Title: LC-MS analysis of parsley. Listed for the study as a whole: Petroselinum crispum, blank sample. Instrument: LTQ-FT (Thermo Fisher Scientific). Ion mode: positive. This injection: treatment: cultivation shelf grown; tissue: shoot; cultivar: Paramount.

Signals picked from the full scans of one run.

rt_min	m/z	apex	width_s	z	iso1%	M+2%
13.84	459.2083	4.0e4	9	-	-	-
13.86	523.2234	8.6e4	5	-	-	-
13.86	263.0526	4.9e4	5	-	-	-
13.86	679.2059	4.2e4	9	-	-	-
13.89	691.0874	1.4e5	21	-	-	-
13.89	299.1336	1.2e5	6	-	-	-
13.89	638.2133	1.1e5	6	-	-	-
13.89	339.0914	1.0e5	8	-	-	-
13.89	683.1429	9.5e4	6	-	-	-
13.89	789.8079	9.1e4	19	-	-	-
13.89	377.0479	7.3e4	6	-	-	-
13.89	921.4427	5.9e4	21	-	-	-
13.89	307.0809	5.8e4	13	-	-	-
13.89	394.9113	5.6e4	21	-	-	-
13.89	840.1438	4.8e4	13	-	-	-
13.89	637.2186	4.3e4	6	-	-	-
13.89	739.2496	4.2e4	6	-	-	-
13.89	332.5611	4.2e4	6	-	-	-
13.92	673.2214	1.2e5	18	-	-	-
13.92	914.2905	1.2e5	6	1	38	-
13.92	560.3220	1.1e5	16	-	-	-
13.92	614.7408	1.1e5	16	-	-	-
13.92	502.6236	1.0e5	10	-	-	-
13.92	613.6920	8.2e4	12	-	-	-
13.92	614.3237	8.2e4	12	-	-	-
13.92	482.1071	7.8e4	11	-	-	-
13.92	1105.7235	7.7e4	21	-	-	-
13.92	552.8967	7.1e4	10	-	-	-
13.92	482.1020	6.8e4	15	-	-	-
13.92	519.9626	6.5e4	16	2	100	-
13.92	1343.8814	6.4e4	11	-	-	-
13.92	394.9208	6.2e4	13	-	-	-
13.92	1353.9972	6.0e4	15	-	-	-
13.92	610.5672	6.0e4	11	-	-	-
13.92	177.0393	5.6e4	8	-	-	-
13.92	520.3387	5.6e4	15	-	-	-
13.92	518.0905	5.5e4	19	2	79	-
13.92	615.7931	5.3e4	22	-	-	-
13.92	963.5337	5.1e4	13	-	-	-
13.92	1348.9192	5.0e4	15	-	-	-
13.92	425.2967	4.9e4	18	-	-	-
13.92	502.6328	4.7e4	11	-	-	-
13.92	177.0385	4.5e4	6	-	-	-
13.92	671.9638	4.4e4	18	-	-	-
13.92	416.2124	4.3e4	8	-	-	-
13.92	516.2316	4.1e4	19	-	-	-
13.94	630.1807	1.4e5	7	1	26	-
13.94	959.6777	1.3e5	11	-	-	-
13.94	561.1960	1.3e5	16	-	-	-
13.94	519.2121	1.3e5	16	2	39	-
13.94	750.2048	1.3e5	15	-	-	-
13.94	339.0921	1.3e5	7	-	-	-
13.94	747.0885	1.2e5	15	-	-	-
13.94	967.4207	1.2e5	13	-	-	-
13.94	574.1544	1.2e5	8	-	-	-
13.94	843.0974	1.2e5	18	-	-	-
13.94	502.6148	1.1e5	15	-	-	-
13.94	748.6434	1.0e5	13	-	-	-
13.94	1120.6122	1.0e5	21	-	-	-
13.94	675.7507	1.0e5	18	-	-	-
13.94	1124.1141	1.0e5	18	-	-	-
13.94	562.0731	9.5e4	13	-	-	-
13.94	563.8350	9.4e4	16	-	-	-
13.94	677.0226	9.1e4	19	-	-	-
13.94	1127.6372	8.7e4	19	-	-	-
13.94	520.7154	8.7e4	15	-	-	-
13.94	614.2872	8.4e4	10	-	-	-
13.94	612.6467	8.2e4	13	-	-	-
13.94	1122.3602	8.2e4	22	-	-	-
13.94	1382.1277	8.1e4	21	-	-	-
13.94	750.1870	7.6e4	8	-	-	-
13.94	394.9154	7.5e4	18	-	-	-
13.94	518.4638	7.5e4	13	2	53	-
13.94	613.1596	7.2e4	7	1	24	-
13.94	846.0718	7.1e4	13	1	80	-
13.94	481.1343	6.6e4	15	-	-	-
13.94	516.9737	6.6e4	13	2	61	-
13.94	966.1216	6.6e4	10	-	-	-
13.94	450.5057	6.4e4	11	-	-	-
13.94	519.5871	6.4e4	13	2	44	-
13.94	483.0728	6.3e4	16	-	-	-
13.94	480.4917	6.2e4	16	-	-	-
13.94	560.7586	6.2e4	18	-	-	-
13.94	517.9660	6.2e4	12	-	-	-
13.94	481.7787	6.2e4	16	-	-	-
13.94	1125.8731	6.0e4	22	-	-	-
13.94	518.8378	5.9e4	16	2	59	-
13.94	738.2673	5.9e4	10	-	-	-
13.94	674.4837	5.8e4	13	-	-	-
13.94	751.7723	5.7e4	18	-	-	-
13.94	812.2601	5.6e4	10	-	-	-
13.94	839.1634	5.4e4	19	-	-	-
13.94	425.2915	5.3e4	18	-	-	-
13.94	518.3392	5.2e4	18	-	-	-
13.94	460.7309	5.1e4	16	-	-	-
13.94	841.1259	5.0e4	16	-	-	-
13.94	368.5812	4.9e4	13	-	-	-
13.94	957.1246	4.9e4	12	-	-	-
13.94	960.9594	4.9e4	10	-	-	-
13.94	366.1755	4.8e4	7	-	-	-
13.94	544.1798	4.8e4	5	-	-	-
13.94	425.2865	4.8e4	13	-	-	-
13.94	479.8507	4.7e4	11	-	-	-
13.94	517.3453	4.5e4	18	-	-	-
13.94	354.1754	4.3e4	7	-	-	-
13.94	394.9076	4.1e4	15	-	-	-
13.94	750.9879	4.1e4	16	-	-	-
13.94	480.1712	3.9e4	16	-	-	-
13.97	502.2126	1.4e5	7	-	-	-
13.97	552.8687	1.4e5	18	-	-	-
13.97	326.1442	1.3e5	7	-	-	-
13.97	502.6084	9.5e4	18	-	-	-
13.97	691.0640	8.5e4	8	-	-	-
13.97	398.2019	7.9e4	7	-	-	-
13.97	552.8529	7.7e4	7	-	-	-
13.97	546.1958	6.8e4	7	-	-	-
13.97	356.1914	6.8e4	8	-	-	-
13.97	390.1393	6.2e4	7	-	-	-
13.97	789.7865	6.1e4	8	-	-	-
13.97	414.1969	5.7e4	7	-	-	-
13.97	736.2075	5.1e4	7	-	-	-
13.97	460.7261	5.1e4	16	-	-	-
14.03	423.0898	8.0e4	12	-	-	-
14.03	488.2335	7.0e4	7	-	-	-
14.03	307.0784	5.9e4	13	-	-	-
14.03	183.0856	4.8e4	10	-	-	-
14.03	368.5845	3.9e4	21	-	-	-
14.08	502.6167	5.9e4	10	-	-	-
14.08	512.1178	5.0e4	14	-	-	-
14.08	183.0863	4.9e4	24	-	-	-
14.11	627.1163	4.0e4	8	-	-	-
14.14	237.0601	9.5e4	11	-	-	-
14.14	552.8839	7.2e4	16	-	-	-
14.14	322.1130	6.0e4	6	-	-	-
14.16	242.9889	7.5e4	16	-	-	-
14.19	592.2076	4.1e4	19	-	-	-
14.21	237.0603	8.1e4	8	-	-	-
14.24	447.0168	1.1e5	16	1	17	-
14.24	564.1765	7.5e4	19	1	19	-
14.27	601.0692	6.5e4	17	1	32	-
14.32	237.0605	6.9e4	8	-	-	-
14.32	614.2867	6.4e4	11	-	-	-
14.32	552.8568	5.8e4	8	-	-	-
14.32	691.0697	5.5e4	10	-	-	-
14.32	502.5993	4.1e4	8	-	-	-
14.40	242.9901	1.0e5	10	-	-	-
14.40	691.0810	5.5e4	11	-	-	-
14.46	183.0859	4.8e4	18	-	-	-
14.46	552.8476	4.6e4	10	-	-	-
14.46	691.0568	4.0e4	26	-	-	-
14.48	739.1583	4.0e4	16	-	-	-
14.51	605.1372	7.4e4	20	1	17	-
14.51	247.0577	7.2e4	8	-	-	-
14.51	723.1952	5.8e4	27	-	-	-
14.54	511.1669	5.6e4	17	2	61	-
14.54	397.0425	4.4e4	23	-	-	-
14.54	183.0863	3.9e4	23	-	-	-
14.57	552.8772	6.6e4	12	-	-	-
14.57	502.6146	4.1e4	31	-	-	-
14.59	247.0578	1.1e5	14	1	11	9
14.62	340.1087	5.9e4	15	2	33	-
14.62	455.1524	5.2e4	15	1	30	-
14.62	388.1810	4.4e4	8	-	-	-
14.68	701.1530	5.2e4	42	-	-	-
14.68	502.6032	4.0e4	24	-	-	-
14.71	230.9896	1.4e5	10	-	-	-
14.71	614.2889	8.3e4	23	-	-	-
14.74	573.1060	1.1e5	47	1	18	12
14.74	601.1374	6.5e4	45	-	-	-
14.74	388.1810	4.7e4	9	-	-	-
14.77	691.0710	6.3e4	26	-	-	-
14.77	209.1011	4.6e4	17	-	-	-
14.80	614.3018	8.3e4	26	-	-	-
14.80	552.8725	7.1e4	16	-	-	-
14.80	691.0876	7.0e4	26	-	-	-
14.80	552.1767	4.6e4	42	-	-	-
14.80	1382.1229	3.9e4	26	-	-	-
14.83	210.0603	7.1e4	31	-	-	-
14.86	210.0599	4.5e4	21	-	-	-
14.86	502.5966	4.3e4	20	-	-	-
14.89	209.1019	8.0e4	27	-	-	-
14.92	617.1138	1.0e5	42	-	-	-
14.92	732.1964	6.7e4	27	1	27	-
14.92	325.1128	3.9e4	23	-	-	-
14.95	614.3098	8.1e4	13	-	-	-
14.95	552.8833	7.4e4	30	-	-	-
14.95	691.0999	6.6e4	21	-	-	-
14.95	646.0673	6.3e4	36	-	-	-
14.98	628.1492	4.3e4	24	2	53	-
15.01	418.1553	8.0e4	34	-	-	-
15.01	614.3292	7.8e4	13	-	-	-
15.01	439.0846	7.3e4	53	-	-	-
15.01	552.8927	6.7e4	13	-	-	-
15.01	437.9726	6.7e4	32	-	-	-
15.01	691.1177	6.7e4	11	-	-	-
15.01	209.1013	6.3e4	36	-	-	-
15.01	502.6338	4.2e4	11	-	-	-
15.01	388.1812	4.0e4	58	-	-	-
15.04	438.9803	9.8e4	31	-	-	-
15.04	210.0608	9.7e4	22	-	-	-
15.04	524.1019	6.7e4	24	2	57	-
15.04	724.1626	4.1e4	18	2	59	-
15.07	409.0191	7.0e4	36	1	13	-
15.07	599.1462	4.4e4	44	2	53	-
15.07	620.1629	4.0e4	25	2	54	-
15.10	444.1560	5.6e4	11	-	-	-
15.13	552.8738	8.3e4	13	-	-	-
15.13	691.0870	8.0e4	13	-	-	-
15.16	614.2999	9.3e4	13	-	-	-
15.16	589.0696	9.2e4	59	-	-	-
15.16	502.6119	5.4e4	11	-	-	-
15.19	360.1498	1.4e5	86	-	-	-
15.19	436.1222	7.1e4	51	2	36	-
15.19	226.1285	6.9e4	44	-	-	-
15.25	552.8807	5.7e4	21	-	-	-
15.28	614.3098	7.1e4	21	-	-	-
15.28	691.0995	6.5e4	11	-	-	-
15.28	340.1086	5.9e4	15	2	34	-
15.31	614.3168	7.7e4	13	-	-	-
15.31	502.6243	4.3e4	13	-	-	-
15.34	325.1128	3.9e4	26	-	-	-
15.41	552.8486	6.9e4	10	-	-	-
15.41	691.0571	6.1e4	8	-	-	-
15.41	502.5914	4.4e4	10	-	-	-
15.44	230.9902	9.5e4	14	-	-	-
15.44	409.1105	4.7e4	74	-	-	-
15.44	541.1727	4.1e4	32	2	40	-
15.54	247.0571	1.1e5	8	-	-	-
15.54	226.1284	6.8e4	20	-	-	-
15.57	614.2932	7.2e4	18	-	-	-
15.57	691.0788	6.6e4	18	-	-	-
15.57	789.7985	4.0e4	14	-	-	-
15.60	552.8650	6.6e4	18	-	-	-
15.64	247.0577	1.0e5	40	1	14	-
15.64	371.1546	7.5e4	93	-	-	-
15.70	247.0574	1.1e5	11	1	9	-
15.70	209.1019	6.7e4	38	1	15	-
15.70	455.1523	5.6e4	56	-	-	-
15.76	511.1668	7.0e4	55	-	-	-
15.80	247.0577	1.2e5	17	1	8	-
15.80	340.1087	1.1e5	42	2	25	-
15.80	226.1285	5.4e4	39	-	-	-
15.86	614.2806	4.8e4	15	-	-	-
15.86	691.0632	4.3e4	15	-	-	-
15.86	552.8556	4.3e4	17	-	-	-
15.89	552.8725	5.5e4	21	-	-	-
16.02	691.0953	4.0e4	19	-	-	-
16.05	614.3046	5.5e4	10	-	-	-
16.08	444.6577	5.3e4	15	-	-	-
16.08	552.8806	4.1e4	17	-	-	-
16.11	247.0577	8.8e4	11	-	-	-
16.14	605.1370	1.3e5	67	1	24	-
16.14	614.3171	6.2e4	24	-	-	-
16.14	552.8878	5.3e4	23	-	-	-
16.14	691.1060	4.9e4	18	-	-	-
16.24	397.0425	7.1e4	85	-	-	-
16.24	247.0578	6.2e4	16	-	-	-
16.30	614.3247	5.1e4	10	-	-	-
16.30	552.8939	4.5e4	10	-	-	-
16.41	739.1583	7.0e4	60	1	26	-
16.41	501.1026	4.9e4	54	-	-	-
16.47	614.2967	4.7e4	7	-	-	-
16.47	552.8697	4.1e4	18	-	-	-
16.47	691.0809	4.1e4	7	-	-	-
16.53	552.8829	4.0e4	7	-	-	-
16.62	531.0640	6.7e4	55	1	17	-
16.92	614.3080	4.6e4	29	-	-	-
16.92	183.0861	3.9e4	38	-	-	-
17.22	614.2980	4.1e4	16	-	-	-
17.28	552.8802	4.0e4	29	-	-	-
17.37	614.3145	3.9e4	18	-	-	-
18.03	614.2865	4.1e4	21	-	-	-
18.03	614.3026	4.0e4	15	-	-	-
18.09	698.3066	6.3e4	73	1	32	-
18.22	522.2177	1.2e5	59	1	24	-
18.34	719.2365	1.1e5	123	1	32	9
18.37	614.2975	4.5e4	11	-	-	-
18.37	552.8698	4.0e4	11	-	-	-
19.06	470.2228	5.5e4	59	-	-	-
19.49	614.3166	3.9e4	25	-	-	-
20.27	614.3349	6.1e4	15	-	-	-
20.30	606.2172	9.3e4	11	-	-	-
20.30	348.0702	9.2e4	7	-	-	-
20.30	914.2921	8.7e4	7	-	-	-
20.30	621.1869	8.2e4	7	-	-	-
20.30	562.9515	7.8e4	13	-	-	-
20.30	607.2078	6.8e4	7	1	27	-
20.30	650.2071	6.4e4	7	-	-	-
20.30	561.1968	6.0e4	14	-	-	-
20.30	638.2136	4.1e4	9	-	-	-
20.30	612.6469	4.0e4	14	-	-	-
20.33	500.1178	9.3e4	11	-	-	-
20.33	512.1179	8.1e4	5	-	-	-
20.33	614.3265	6.9e4	11	-	-	-
20.33	552.8957	6.5e4	11	-	-	-
20.33	691.1217	6.1e4	11	-	-	-
20.33	502.6388	4.3e4	7	-	-	-
20.36	438.9804	7.3e4	9	-	-	-
20.36	437.9724	5.2e4	11	-	-	-
20.39	647.0748	8.6e4	11	1	21	-
20.42	550.1974	5.3e4	17	1	24	-
20.48	571.1266	4.8e4	19	1	20	-
20.48	614.3050	4.4e4	19	-	-	-
20.48	455.0480	4.0e4	16	-	-	-
20.72	472.2385	5.8e4	46	1	23	-
20.88	307.0831	5.3e4	19	2	19	-
21.16	552.8941	5.0e4	15	-	-	-
21.19	614.3282	6.0e4	19	-	-	-
21.22	226.1274	4.3e4	9	-	-	-
21.25	340.1088	1.1e5	11	-	-	-
21.25	402.1605	1.0e5	17	1	13	-
21.25	444.6576	1.0e5	9	-	-	-
21.25	614.3338	8.1e4	17	-	-	-
21.25	691.1234	6.7e4	17	-	-	-
21.25	742.2969	5.9e4	17	1	33	-
21.25	502.6364	4.8e4	13	-	-	-
21.25	183.0862	4.3e4	55	-	-	-
21.25	423.0898	4.1e4	19	-	-	-
21.28	226.1280	9.2e4	19	-	-	-
21.28	441.1545	8.1e4	37	-	-	-
21.32	808.0256	3.9e4	8	3	107	-
21.35	209.1010	1.2e5	12	-	-	-
21.35	517.7182	9.5e4	38	-	-	-
21.35	962.2457	7.7e4	40	-	-	-
21.35	747.0899	6.2e4	37	-	-	-
21.35	1124.1132	5.8e4	31	-	-	-
21.35	1120.6134	5.8e4	33	-	-	-
21.35	1127.6348	5.1e4	31	-	-	-
21.35	748.6439	5.1e4	37	-	-	-
21.35	614.7396	5.0e4	38	-	-	-
21.35	675.7498	5.0e4	38	-	-	-
21.35	1122.3601	4.5e4	33	-	-	-
21.35	1125.8710	4.2e4	31	-	-	-
21.38	226.1283	1.4e5	12	1	9	-
21.38	614.3189	9.7e4	16	-	-	-
21.38	552.8890	8.6e4	16	-	-	-
21.38	691.1057	8.2e4	21	-	-	-
21.38	247.0578	8.2e4	29	-	-	-
21.38	562.9519	7.7e4	37	-	-	-
21.38	443.6523	7.3e4	27	1	18	-
21.38	673.2220	6.1e4	40	-	-	-
21.38	519.2118	6.0e4	38	2	39	-
21.38	439.1785	5.8e4	29	1	21	-
21.38	843.0970	5.8e4	38	-	-	-
21.38	561.1964	5.6e4	40	-	-	-
21.38	455.1523	5.1e4	29	-	-	-
21.38	789.8318	4.9e4	18	-	-	-
21.38	1382.1675	4.1e4	17	-	-	-
21.38	1105.7465	4.0e4	15	-	-	-
21.38	677.0208	4.0e4	37	-	-	-
21.41	444.6578	1.3e5	23	-	-	-
21.41	540.2173	1.1e5	29	2	46	-
21.41	325.1127	1.0e5	16	1	16	-
21.41	307.0788	7.9e4	27	1	10	-
21.41	808.0286	6.1e4	14	1	28	-
21.41	436.1698	5.8e4	23	2	43	-
21.45	614.3264	8.5e4	20	-	-	-
21.45	552.8964	7.3e4	25	-	-	-
21.45	750.2043	6.0e4	37	-	-	-
21.45	286.1495	5.4e4	10	-	-	-
21.45	651.7467	4.6e4	21	2	75	-
21.48	340.1088	1.4e5	25	2	25	-
21.48	533.2229	1.3e5	29	2	38	-
21.48	614.3444	9.2e4	8	-	-	-
21.48	637.2700	8.1e4	27	2	59	-
21.48	691.1344	7.7e4	8	-	-	-
21.48	547.2056	7.3e4	23	-	-	-
21.48	644.2648	6.2e4	21	2	41	-
21.48	649.2489	6.2e4	33	-	-	-
21.48	959.6802	5.7e4	40	-	-	-
21.48	502.6474	5.6e4	10	-	-	-
21.48	738.6628	4.5e4	25	3	115	-
21.48	520.7141	4.4e4	37	-	-	-
21.48	563.8338	4.3e4	40	-	-	-
21.51	678.2027	9.2e4	35	1	33	-
21.51	964.8252	7.9e4	40	-	-	-
21.51	691.1180	6.9e4	16	-	-	-
21.51	967.4181	5.7e4	37	-	-	-
21.51	560.3229	4.9e4	38	-	-	-
21.51	417.1896	4.7e4	10	-	-	-
21.58	502.6242	5.2e4	10	-	-	-
21.64	510.1772	8.8e4	44	2	45	-
21.64	614.2240	6.9e4	38	2	56	-
21.64	614.3071	6.3e4	8	-	-	-
21.67	691.1269	4.9e4	13	-	-	-
21.71	614.3401	5.7e4	8	-	-	-
22.91	703.2624	4.0e4	91	1	40	-
22.94	719.2366	1.2e5	97	-	-	-
22.94	386.2018	3.9e4	59	1	13	-
23.23	388.1811	6.8e4	13	1	21	-
23.23	728.3178	6.1e4	13	1	24	-
23.36	610.2913	4.9e4	16	1	23	-
23.39	505.2486	7.3e4	12	1	20	-
23.46	384.2224	7.1e4	18	1	19	-
23.49	472.2385	1.4e5	47	1	21	-
23.59	382.2068	4.5e4	14	-	-	-
23.66	614.3371	4.5e4	28	-	-	-
23.79	502.2490	1.5e5	12	1	21	-
23.79	623.2751	4.5e4	12	1	21	-
23.83	741.3013	1.4e5	10	1	29	7
